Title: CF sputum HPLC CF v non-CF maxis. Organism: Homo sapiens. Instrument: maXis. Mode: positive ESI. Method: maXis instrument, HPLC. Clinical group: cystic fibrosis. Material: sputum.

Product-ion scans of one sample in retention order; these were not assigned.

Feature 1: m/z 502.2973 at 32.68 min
69.047	2
109.099	4
111.114	2
120.966	40
121.101	4
123.116	4
124.999	2
135.120	3
138.977	3
140.961	2
145.999	3
151.152	3
153.128	2
158.966	3
164.008	41
176.994	4
195.001	7
203.074	2
247.244	5
250.180	2
265.247	6
291.188	2
311.693	2
339.156	2
339.289	100
340.294	25
341.289	5
361.267	6
362.270	4
379.278	6
428.851	2
437.189	3
441.239	8
459.247	18
460.249	6
461.242	3

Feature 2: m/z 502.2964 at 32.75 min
93.071	2
95.084	3
109.100	4
111.078	4
111.115	4
120.966	42
121.101	4
122.971	4
123.113	4
133.109	2
135.118	5
145.997	6
149.132	3
151.149	2
153.126	2
164.009	38
166.014	2
176.990	3
182.013	4
195.001	20
196.002	5
238.048	5
247.243	5
265.250	5
266.254	4
339.289	100
340.290	24
341.294	3
361.272	9
362.270	3
379.280	2
437.188	6
441.235	3
459.248	28
460.251	9
461.257	4

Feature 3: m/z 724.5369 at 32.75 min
95.084	7
105.065	8
119.084	7
121.100	7
123.120	6
133.099	10
143.060	6
157.100	5
158.106	8
158.128	5
161.132	8
163.150	12
164.007	13
184.071	5
203.178	10
204.181	9
226.952	7
227.171	6
243.207	9
266.285	8
279.267	13
284.292	5
294.932	5
330.278	10
339.289	9
340.035	5
361.273	100
362.273	37
363.278	11
364.259	24
365.258	7
438.292	6
441.233	5
524.259	11
524.292	16
561.544	5

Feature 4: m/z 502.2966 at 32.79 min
95.085	5
104.108	7
109.100	12
111.084	5
117.091	4
120.966	56
121.105	8
135.117	8
145.997	12
147.121	4
149.133	7
164.008	38
165.058	4
175.112	5
176.989	6
182.015	7
195.002	27
205.195	5
214.175	4
239.273	5
265.247	6
303.135	4
336.022	6
339.288	100
340.289	47
341.305	5
342.312	5
361.268	13
363.289	7
380.288	7
425.473	5
437.191	8
441.232	20
445.270	11
459.248	87
460.250	28

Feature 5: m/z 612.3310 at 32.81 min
104.080	8
104.105	43
138.051	8
141.847	7
146.982	43
147.985	8
174.074	7
184.078	8
203.015	7
226.950	8
240.095	8
279.239	9
282.281	7
308.018	8
312.230	7
316.078	8
338.826	7
339.292	18
340.294	9
361.197	8
362.272	5
367.260	7
423.218	7
463.218	6
485.262	100
486.264	16
487.264	5
544.337	65
545.339	22
545.426	7
546.348	8
547.334	5
552.235	8
555.367	8
556.381	5

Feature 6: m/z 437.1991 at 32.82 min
141.091	22
149.023	23
155.016	23
169.051	22
173.019	45
174.988	25
185.883	22
197.191	25
226.250	22
233.019	25
259.091	22
266.282	100
267.284	57
284.293	20
285.292	44
303.121	97
304.118	21
329.281	24
345.727	24
380.387	89
381.392	26
435.182	18
435.405	20

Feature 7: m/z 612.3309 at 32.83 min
86.092	9
104.106	56
105.111	8
138.051	7
146.981	59
147.988	7
148.983	7
164.991	11
168.067	7
187.126	9
200.955	7
234.089	8
278.993	7
281.149	7
323.266	7
325.188	9
327.210	7
339.290	17
340.290	7
361.023	7
361.265	7
388.111	8
398.338	7
463.222	11
485.192	8
485.262	100
486.265	46
518.502	7
544.337	74
544.489	9
545.340	39
546.344	6
547.353	7
555.377	33
556.371	7
556.404	13

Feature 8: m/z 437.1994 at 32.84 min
98.986	22
116.983	10
125.008	10
125.095	10
135.114	10
155.016	12
166.163	12
169.044	12
169.206	10
172.042	11
172.125	13
179.139	12
189.016	10
200.043	10
244.278	10
259.093	9
261.230	10
265.249	12
266.282	41
267.289	11
285.295	13
301.114	11
303.119	100
304.121	13
305.118	9
321.210	10
323.244	10
376.116	10
380.286	11
380.388	84
435.263	9

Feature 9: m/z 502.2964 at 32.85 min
109.103	7
113.107	6
119.091	6
120.965	35
139.114	5
145.998	11
146.980	5
163.145	5
164.008	49
175.146	6
176.988	5
177.165	12
195.001	29
214.038	7
219.215	5
221.153	6
265.250	7
298.923	5
339.233	5
339.289	84
340.290	15
341.289	8
361.275	7
362.259	5
363.308	5
379.284	17
380.283	11
385.804	6
437.195	8
438.192	6
441.238	14
445.265	8
459.248	100
460.254	20
461.248	11
502.301	7

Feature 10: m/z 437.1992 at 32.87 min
95.083	4
105.111	4
155.009	4
155.043	4
169.040	5
169.196	5
177.112	5
184.047	5
184.070	8
189.008	5
205.986	4
222.963	4
259.092	3
266.282	24
267.284	5
283.317	6
284.297	4
303.120	38
304.107	6
304.130	4
380.390	18
381.390	4
396.451	6
404.444	5
435.174	5
435.269	3
435.435	5
437.193	100

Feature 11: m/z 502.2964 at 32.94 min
68.896	3
98.920	3
104.103	3
105.109	3
111.111	3
115.086	3
120.965	19
121.100	5
145.105	3
145.995	16
146.985	3
164.007	14
175.109	3
176.990	4
182.016	3
195.004	19
226.951	3
237.027	3
265.254	3
266.251	3
331.094	3
339.289	41
340.292	9
341.297	3
361.281	3
365.297	4
379.281	11
380.281	6
436.323	3
441.235	16
442.249	4
445.267	23
446.279	6
459.247	100
460.252	24
461.252	5

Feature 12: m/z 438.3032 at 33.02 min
95.087	7
98.982	8
120.079	5
133.100	6
135.080	5
146.981	6
155.010	7
169.004	5
172.055	6
173.023	5
174.986	7
205.031	5
207.074	6
217.930	5
221.055	11
222.236	6
226.254	5
241.216	19
242.247	6
243.257	5
257.034	5
266.283	100
267.289	19
268.289	4
284.296	24
301.210	6
364.256	7
365.263	4
369.186	5
380.386	12
381.391	8
421.290	5

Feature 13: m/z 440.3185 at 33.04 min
97.101	7
98.984	7
99.098	6
142.028	6
155.012	15
173.013	6
217.933	7
226.257	11
241.212	16
241.252	8
241.730	8
242.216	6
244.269	6
265.159	7
266.282	100
267.289	58
268.285	7
269.280	6
284.296	16
285.299	10
286.296	5
292.081	7
308.032	7
364.257	13
365.251	7
368.400	7
379.461	7
380.394	20
381.389	10
438.309	6
438.469	6

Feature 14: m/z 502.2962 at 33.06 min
104.082	2
104.107	15
105.110	3
120.966	20
121.099	3
131.075	2
140.991	2
145.997	8
158.963	5
164.009	12
176.991	9
195.002	16
196.006	2
283.150	2
285.033	2
337.799	2
339.286	43
340.127	2
340.289	11
359.826	2
361.268	5
363.278	3
379.284	9
380.285	3
441.238	17
442.244	4
443.251	4
445.268	28
446.078	2
446.274	8
459.080	2
459.248	100
460.251	32
461.253	7
485.272	3
502.295	3

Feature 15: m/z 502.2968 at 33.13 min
97.972	2
104.106	15
107.089	2
111.115	2
120.966	22
136.930	2
144.070	2
145.999	6
146.992	3
153.123	2
164.005	6
176.992	9
195.003	18
196.002	3
221.153	5
247.241	4
265.254	3
282.274	2
298.178	3
339.289	47
340.249	2
340.294	11
341.295	4
361.273	6
365.289	2
379.278	6
380.274	4
441.235	13
442.239	6
443.257	4
445.268	26
446.273	6
459.247	100
460.251	32
461.257	4
502.297	3

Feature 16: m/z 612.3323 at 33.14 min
60.996	6
103.889	6
104.107	98
105.107	18
133.086	5
138.059	6
145.997	6
146.979	20
158.967	6
174.935	5
202.022	7
226.950	7
257.172	6
264.153	6
270.980	6
339.284	10
355.068	5
441.233	5
463.225	6
484.286	6
485.073	7
485.264	100
485.329	8
486.265	39
487.244	5
488.262	7
489.203	6
543.918	7
544.141	6
544.336	77
545.340	31
546.344	15
547.350	5
553.334	5
555.379	14
560.305	5

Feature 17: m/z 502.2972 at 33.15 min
71.020	2
97.100	2
104.107	16
109.104	2
120.967	20
121.099	2
137.132	2
145.998	8
146.982	5
149.133	2
164.010	5
176.992	6
193.196	2
195.003	23
211.140	2
281.149	2
339.290	47
340.292	13
361.267	4
365.317	2
379.281	11
380.286	3
382.293	2
401.263	2
417.248	2
441.141	2
441.235	19
442.239	5
443.253	7
445.269	30
446.274	10
459.122	2
459.249	100
460.252	36
461.254	6
500.273	2

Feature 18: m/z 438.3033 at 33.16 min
97.100	2
98.985	6
109.102	2
115.077	2
116.078	2
124.997	2
127.075	2
134.953	2
136.012	2
137.130	2
142.027	2
146.981	2
155.010	5
180.047	2
181.028	3
184.066	2
189.008	2
192.015	3
226.253	8
229.069	2
238.255	2
241.211	3
265.706	2
266.284	100
267.286	23
268.295	2
284.294	15
285.294	8
286.296	2
292.227	2
323.144	2
364.265	6
365.259	2
380.388	2
420.274	7
436.190	2

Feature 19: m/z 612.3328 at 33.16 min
104.107	100
105.109	10
115.116	4
146.978	8
155.006	3
158.088	4
232.122	4
255.157	3
262.082	3
262.259	3
295.236	4
302.077	3
339.304	3
344.032	3
353.186	4
441.243	3
445.281	3
463.218	8
463.281	4
464.215	2
465.204	4
482.255	4
483.463	3
485.265	62
486.267	16
487.269	3
488.263	3
544.336	53
545.333	15
546.348	10
546.387	4
547.355	3
549.780	3
555.377	11
556.374	3

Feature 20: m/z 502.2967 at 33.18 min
98.982	2
104.107	18
115.864	3
120.966	16
121.098	2
131.086	2
135.117	3
145.996	8
146.933	2
146.982	5
164.008	10
167.146	2
176.991	7
195.003	19
265.256	4
305.177	3
339.287	46
340.295	6
341.296	3
361.270	5
365.308	4
379.285	7
380.302	2
399.240	2
441.239	15
442.241	4
443.254	9
444.308	2
445.184	2
445.266	34
445.356	2
446.273	6
459.247	100
460.248	23
461.253	5
476.846	2

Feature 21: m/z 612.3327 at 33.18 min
103.948	5
104.107	100
105.114	8
132.081	6
138.054	5
146.982	9
162.022	6
198.975	4
203.003	5
229.943	7
255.157	5
269.938	5
339.280	5
463.219	22
464.239	9
485.264	96
485.397	5
486.266	41
487.276	9
494.211	5
540.016	5
543.278	5
544.336	75
544.415	3
545.344	41
545.428	7
546.325	7
548.341	8
555.381	10
556.377	10

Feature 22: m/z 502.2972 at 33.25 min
83.956	2
104.106	17
105.111	2
109.098	2
111.124	2
120.965	20
125.010	2
135.117	2
145.997	6
146.978	4
157.095	2
164.009	6
176.992	3
195.002	15
196.004	2
247.235	2
266.247	2
339.289	48
340.291	11
361.267	4
365.307	2
379.279	10
380.274	2
398.933	2
441.239	14
442.244	8
443.246	7
444.250	2
445.269	35
446.273	4
459.246	100
459.350	3
460.251	28
460.380	2
461.258	4
462.258	3

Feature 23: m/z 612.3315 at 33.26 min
103.928	4
104.107	100
104.134	5
105.110	7
146.983	5
168.067	4
177.088	4
177.119	4
184.071	7
226.954	4
254.998	4
262.080	4
339.279	4
356.068	4
417.043	4
421.202	4
463.216	11
463.289	4
464.223	7
476.312	4
485.263	67
486.265	31
487.258	5
524.285	4
543.055	4
544.334	62
545.342	32
546.337	6
555.387	9
556.390	7

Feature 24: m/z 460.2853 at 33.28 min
93.069	8
99.071	9
104.110	7
120.966	32
134.985	9
138.028	7
141.017	8
145.997	26
158.981	16
176.992	100
177.996	10
195.003	11
197.003	8
211.018	8
215.072	9
267.290	8
301.272	7
322.686	9
337.260	18
337.295	9
338.267	7
339.289	14
390.291	7
399.223	14
401.245	14
402.239	9
417.092	10
417.237	96
417.429	8
418.238	20
419.250	30
420.255	8
443.282	9
458.428	8

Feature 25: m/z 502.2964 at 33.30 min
91.057	1
104.106	12
107.091	1
120.035	1
120.966	11
121.001	1
121.098	2
127.071	1
145.997	5
146.981	2
163.018	1
164.008	4
164.997	1
176.991	3
195.003	14
218.021	1
247.244	1
339.289	34
340.292	8
341.293	1
361.271	4
365.300	1
379.281	6
380.288	3
434.324	1
441.235	11
442.238	4
443.254	6
444.267	2
445.269	32
446.274	6
447.269	2
459.249	100
460.253	20
461.253	5
502.293	2

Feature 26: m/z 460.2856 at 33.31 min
120.965	15
145.999	29
158.985	6
176.956	7
176.992	86
195.000	12
196.008	7
301.069	9
325.313	7
326.951	7
330.021	7
337.268	20
338.270	12
339.273	14
340.303	7
351.134	7
358.263	10
399.228	9
400.236	8
401.240	11
417.239	100
418.085	5
418.239	8
419.252	22
420.254	5
458.254	7

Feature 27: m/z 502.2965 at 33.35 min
95.085	1
102.866	1
104.107	13
120.965	18
122.974	1
123.116	3
135.119	1
139.109	2
145.997	6
146.981	2
149.133	2
164.007	5
176.992	4
194.805	1
195.003	19
339.288	35
340.293	8
341.297	2
361.269	4
365.306	2
379.280	13
380.292	3
401.243	2
441.238	18
442.240	4
443.254	4
444.252	3
445.269	31
446.270	8
458.177	1
458.415	1
459.248	100
460.249	26
461.255	5
462.253	2
502.295	5

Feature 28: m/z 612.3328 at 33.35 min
104.107	97
105.113	7
138.056	4
146.977	6
155.016	4
158.962	3
168.024	4
203.006	4
247.104	4
262.082	3
263.087	4
263.258	4
311.282	4
322.033	6
339.276	4
360.241	4
445.268	4
461.148	4
463.223	11
482.261	3
485.261	100
486.266	28
487.273	8
543.473	4
544.242	4
544.337	57
545.341	25
546.338	6
555.381	22
556.381	8

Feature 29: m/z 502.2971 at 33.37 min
104.106	16
108.056	1
111.119	1
120.966	13
122.019	1
145.998	5
146.980	2
153.125	1
164.007	6
165.155	1
176.991	6
177.106	1
177.996	1
179.086	2
195.002	13
265.257	2
273.844	2
339.288	45
340.288	8
361.268	6
363.285	2
365.306	2
379.282	7
380.282	3
441.236	14
442.242	6
443.250	8
445.268	25
446.271	10
449.280	1
459.248	100
459.685	1
460.252	23
461.249	9
462.249	1
485.288	1

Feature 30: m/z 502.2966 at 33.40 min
103.976	2
104.107	23
120.966	25
121.104	2
139.004	2
145.994	5
146.980	4
153.125	2
164.005	2
167.107	2
176.993	5
184.074	2
195.002	20
196.005	3
210.184	2
265.252	4
339.289	64
340.293	8
356.114	2
361.273	7
362.259	3
363.285	2
379.280	7
381.278	3
404.028	2
441.238	20
442.242	8
443.249	13
444.252	4
445.267	45
446.271	10
459.248	100
460.250	34
461.252	7
485.275	2
502.292	3

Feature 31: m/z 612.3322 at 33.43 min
76.024	4
89.126	5
104.107	88
105.111	7
106.108	4
115.094	4
146.983	3
198.973	5
240.089	4
241.103	4
262.080	2
298.319	3
339.283	11
340.297	3
412.314	3
441.243	3
459.246	4
463.225	12
463.278	4
464.227	4
485.264	100
486.265	34
487.267	8
526.176	4
544.337	88
545.338	28
546.336	7
546.503	3
547.336	4
547.861	3
555.385	9
556.401	4
557.400	3

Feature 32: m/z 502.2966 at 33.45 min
104.106	47
115.075	9
120.968	11
124.072	5
133.100	5
135.117	5
145.997	10
146.977	6
158.965	5
164.010	12
165.019	5
176.992	9
195.001	36
210.966	5
221.020	5
225.121	5
238.032	5
254.957	5
269.221	5
321.199	5
339.288	66
340.289	16
359.777	5
361.274	5
365.308	7
379.281	12
433.102	5
441.233	9
443.257	32
445.268	31
446.268	11
459.190	5
459.247	100
460.251	34
461.250	8
462.909	6

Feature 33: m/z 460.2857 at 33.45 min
60.054	5
120.964	20
145.997	17
176.991	100
191.099	6
195.006	15
196.008	6
202.022	5
210.093	5
241.168	6
313.271	6
319.256	5
337.271	9
338.277	5
339.280	5
365.775	5
366.404	3
367.415	4
389.228	5
399.226	16
400.232	3
401.221	4
403.287	4
417.239	76
417.916	5
418.240	18
419.237	5

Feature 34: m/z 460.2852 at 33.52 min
112.119	3
120.967	12
133.086	3
146.000	7
158.984	3
164.004	3
176.815	3
176.993	63
177.997	7
178.992	3
181.047	4
184.066	3
195.003	6
211.932	4
212.238	6
213.236	3
223.067	3
266.282	3
319.260	2
337.272	11
338.274	6
339.288	3
350.385	4
366.414	8
399.222	15
400.226	3
402.690	3
417.236	100
417.400	4
418.243	18
418.726	3
419.241	8
420.249	2
456.451	3
458.465	4

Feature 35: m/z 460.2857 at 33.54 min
91.054	3
108.984	4
120.092	3
120.967	13
145.995	10
147.006	3
158.979	5
164.010	3
165.093	3
174.943	3
176.991	88
177.995	10
195.003	15
212.236	4
213.241	3
263.236	3
290.287	3
337.270	6
338.268	4
339.295	3
366.410	8
368.232	3
398.099	3
399.228	7
400.229	3
414.012	3
417.237	100
417.937	3
418.140	3
418.237	17
419.240	5
458.470	6

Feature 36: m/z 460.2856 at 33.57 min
91.054	3
95.096	4
120.966	20
123.115	3
145.995	13
148.906	3
158.964	3
172.867	3
176.137	3
176.918	4
176.991	100
177.994	8
178.995	3
195.004	14
196.006	3
212.238	6
218.103	3
241.106	3
266.260	3
267.165	3
268.087	4
299.191	3
310.346	3
319.262	7
337.275	14
338.262	4
366.403	6
367.420	5
394.209	3
399.225	11
417.237	94
418.243	18
419.246	2
423.339	3
458.474	5
460.284	3

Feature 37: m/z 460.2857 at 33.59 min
91.053	7
97.064	3
120.965	13
145.997	9
161.132	3
173.141	3
176.992	78
177.996	5
184.068	3
195.001	17
198.213	3
212.235	17
248.986	3
266.283	3
270.315	3
319.260	3
337.269	9
337.309	3
338.259	3
366.411	8
367.416	6
368.240	3
399.230	15
400.235	3
417.238	100
417.339	6
418.243	23
419.235	8
420.256	3
425.215	3
443.248	3
458.471	15

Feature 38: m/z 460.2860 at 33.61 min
91.051	5
106.089	5
107.081	5
120.965	9
123.117	5
143.069	6
145.998	21
147.003	5
159.989	5
164.010	6
176.900	5
176.992	100
195.003	18
198.228	5
210.092	5
212.236	16
213.248	5
215.072	5
220.028	4
225.088	5
259.241	5
263.233	5
266.285	8
319.263	5
337.274	13
338.266	9
359.230	6
366.411	14
368.400	4
399.229	21
400.225	5
417.235	97
418.242	23
419.257	4
458.465	6

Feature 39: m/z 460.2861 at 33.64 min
91.053	6
120.967	15
135.080	5
145.995	5
158.982	5
167.087	6
176.992	100
177.993	8
195.002	15
212.237	15
220.043	5
247.123	5
255.056	6
266.280	5
277.176	5
319.260	5
325.231	6
337.267	10
338.266	6
339.276	4
366.412	7
367.408	5
368.072	5
379.116	5
395.735	5
399.221	7
400.237	9
415.230	5
415.684	6
417.235	73
418.242	22
419.247	14
443.273	6
457.360	5
458.472	5

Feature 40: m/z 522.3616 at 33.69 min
78.885	3
103.968	2
103.995	3
104.106	29
105.111	2
125.000	4
142.955	3
155.007	2
164.004	2
166.071	2
167.978	4
184.004	2
184.073	100
184.852	3
185.075	11
186.081	4
221.913	3
226.947	2
227.124	2
258.113	7
305.240	2
339.294	3
340.290	3
341.301	3
350.369	2
384.118	2
387.234	2
445.258	4
447.314	2
463.210	5
464.226	2
481.223	4
504.342	7
505.330	2
522.361	7
